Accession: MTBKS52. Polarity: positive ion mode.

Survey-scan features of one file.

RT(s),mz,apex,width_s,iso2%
1064,480.441,4.1e1,5,-
1064,685.633,8.2e1,5,-
1064,734.753,7.6e1,5,-
1064,669.610,7.5e1,5,-
1064,732.718,7.2e1,4,-
1064,673.885,6.2e1,3,-
1065,670.618,8.6e1,8,-
1065,627.561,8.6e1,6,-
1065,641.575,7.5e1,3,-
1065,512.511,6.9e1,13,-
1065,478.441,3.3e1,5,-
1065,537.520,6.8e1,5,-
1065,572.507,6.4e1,5,-
1066,560.517,8.8e1,4,-
1066,671.616,8.6e1,7,-
1066,546.499,8.3e1,10,-
1066,534.499,7.9e1,6,-
1066,573.504,7.4e1,6,-
1066,520.482,6.7e1,3,-
1066,585.498,6.4e1,5,-
1067,115.090,7.1e1,5,-
1067,699.641,6.6e1,3,-
1067,506.467,5.6e1,3,-
1067,702.667,8.7e1,4,-
1067,758.729,5.1e1,4,-
1067,492.456,4.0e1,4,-
1067,766.721,3.0e1,3,-
1068,677.662,7.8e1,3,-
1068,493.448,4.1e1,9,-
1068,103.956,6.0e1,5,-
1069,152.954,9.2e1,2,-
1069,138.981,6.3e1,3,-
1069,313.909,4.4e1,3,-
1070,492.703,1.9e1,4,-
1071,259.886,7.9e1,6,-
1071,163.991,4.1e1,5,-
1072,148.472,2.1e1,3,-
1073,110.522,6.6e1,10,-
1073,304.895,6.6e1,4,-
1073,425.780,2.0e1,2,-
1073,250.860,1.3e1,3,-
1075,112.961,6.5e1,7,-
1075,138.999,4.2e1,4,-
1075,117.945,3.1e1,5,-
1075,165.984,2.6e1,4,-
1075,127.971,2.3e1,7,-
1076,171.997,7.1e1,11,-
1076,217.853,1.1e1,4,-
1076,453.777,7.0e1,6,-
1076,149.961,6.2e1,5,-
1077,112.013,4.1e1,6,-
1077,163.997,3.1e1,5,-
1077,570.671,1.2e1,4,-
1077,587.644,1.2e1,4,-
1078,153.004,2.7e1,7,-
1079,114.969,8.0e1,20,-
1079,338.845,7.2e1,6,-
1079,143.965,4.8e1,5,-
1079,133.974,2.1e1,2,-
1079,336.862,3.0e1,3,-
1079,134.483,2.7e1,5,-
1079,309.841,2.2e1,4,-
1079,195.922,2.0e1,5,-
1079,173.957,1.2e1,5,-
1079,127.455,1.2e1,7,-
1080,305.870,6.4e1,4,-
1080,146.986,2.5e1,4,-
1080,117.957,2.0e1,5,-
1080,515.732,1.3e1,3,-
1080,414.749,7.5e1,5,-
1080,210.927,3.8e1,9,-
1080,201.009,2.8e1,3,-
1080,126.981,1.5e1,4,-
1081,385.826,5.5e1,4,-
1081,386.832,4.9e1,3,-
1081,236.955,2.9e1,6,-
1081,560.687,2.2e1,4,-
1081,225.895,1.4e1,3,-
1081,473.758,1.0e1,4,-
1081,165.452,5.8e1,6,-
1081,244.867,1.6e1,5,-
1082,159.974,9.5e1,4,-
1082,414.754,7.0e1,8,-
1082,305.876,5.2e1,5,-
1082,127.969,1.4e1,4,-
1082,115.969,5.6e1,6,-
1082,453.792,2.8e1,5,-
1082,412.760,2.7e1,8,-
1083,183.983,2.3e1,4,-
1083,174.452,1.7e1,5,-
1083,117.968,1.5e1,9,-
1083,100.505,2.1e1,7,-
1083,125.471,1.8e1,5,-
1083,122.963,1.3e1,3,-
1084,176.969,1.3e1,3,-
1084,112.961,4.0e1,2,-
1084,134.477,2.4e1,8,-
1085,310.854,5.3e1,4,-
1085,126.970,2.8e1,3,-
1085,137.971,9.8e0,3,-
1085,185.915,2.0e1,5,-
1086,100.509,1.9e1,4,-
1086,270.892,8.1e0,3,-
1087,115.971,4.8e1,11,-
1087,186.965,8.2e1,4,-
1087,415.756,2.5e1,4,-
1088,114.963,4.6e1,4,-
1088,144.932,7.1e0,5,-
1088,156.978,2.6e1,5,-
1089,385.831,2.7e1,4,-
1089,100.956,5.1e0,4,-
1089,128.954,9.2e1,7,-
1089,145.929,2.2e1,4,-
1090,193.923,9.3e1,7,-
1090,379.855,9.1e0,5,-
1090,696.563,4.1e0,5,-
1090,139.967,5.0e1,3,-
1090,369.729,7.1e0,6,-
1091,182.991,7.3e1,3,-
1091,408.783,3.5e1,5,-
1091,275.893,2.4e1,3,-
1092,143.969,3.9e1,2,-
1093,386.834,1.7e1,4,-
1093,112.972,1.4e1,8,-
1093,191.924,1.0e1,4,-
1093,110.520,6.1e0,3,-
1093,145.940,3.5e1,3,-
1093,171.152,5.1e0,4,-
1094,111.975,5.0e1,2,-
1094,186.963,6.4e1,7,-
1094,114.973,3.9e1,6,-
1094,137.957,6.1e0,3,-
1094,211.926,6.1e0,4,-
1095,118.946,1.2e1,5,-
1095,451.769,1.0e1,6,-
1095,533.655,6.1e0,5,-
1095,112.517,4.1e0,5,-
1096,156.971,1.6e1,6,-
1096,100.929,7.5e0,5,-
1096,560.666,5.1e0,3,-
1096,151.962,8.6e0,4,-
1097,159.969,5.7e1,3,-
1097,182.988,4.9e1,3,-
1097,110.022,2.2e1,5,-
1097,187.956,8.1e0,3,-
1097,149.034,8.0e0,4,-
1097,234.951,3.8e1,6,-
1097,100.508,1.2e1,6,-
1098,139.965,3.9e1,4,-
1098,111.974,3.2e1,4,-
1098,556.671,6.1e0,7,-
1099,107.961,8.2e0,6,-
1099,139.970,3.7e1,4,-
1099,112.957,1.8e1,8,-
1100,128.955,7.1e1,5,-
1100,193.921,5.3e1,7,-
1100,143.966,3.8e1,13,-
1100,114.967,2.8e1,5,-
1100,248.859,1.0e1,5,-
1100,217.871,9.1e0,4,-
1100,415.779,8.1e0,4,-
1101,118.950,2.2e1,4,-
1102,156.992,6.5e0,5,-
1102,142.968,3.5e1,7,-
1103,103.968,4.1e0,3,-
1104,126.968,1.6e1,2,-
1104,131.933,1.0e1,5,-
1104,114.074,7.1e0,5,-
1104,124.957,3.0e0,3,-
1105,149.955,1.5e1,4,-
1105,112.021,4.1e0,4,-
1105,242.891,4.1e0,3,-
1105,149.039,6.1e0,5,-
1106,114.970,3.1e1,9,-
1106,449.754,3.0e0,5,-
1106,115.973,2.5e1,3,-
1106,111.978,2.1e1,4,-
1106,194.925,4.1e0,5,-
1107,186.960,4.2e1,9,-
1107,484.711,5.1e0,6,-
1107,341.809,3.0e0,3,-
1108,287.891,1.7e1,10,-
1108,466.725,7.1e0,5,-
1109,301.865,3.0e0,6,-
1109,183.952,2.0e0,6,-
1109,139.960,2.5e1,4,-
1109,112.964,1.6e1,3,-
1109,365.817,5.1e0,6,-
1109,550.693,2.0e0,4,-
1110,184.989,1.3e1,7,-
1110,157.994,4.2e0,5,-
1110,477.716,4.1e0,5,-
1110,139.021,6.5e0,7,-
1110,447.739,2.0e0,5,-
1111,128.955,4.8e1,11,-
1111,310.853,1.4e1,5,-
1111,101.965,9.1e0,4,-
1111,285.882,5.1e0,4,-
1111,115.971,1.2e1,5,-
1112,263.868,1.8e1,3,-
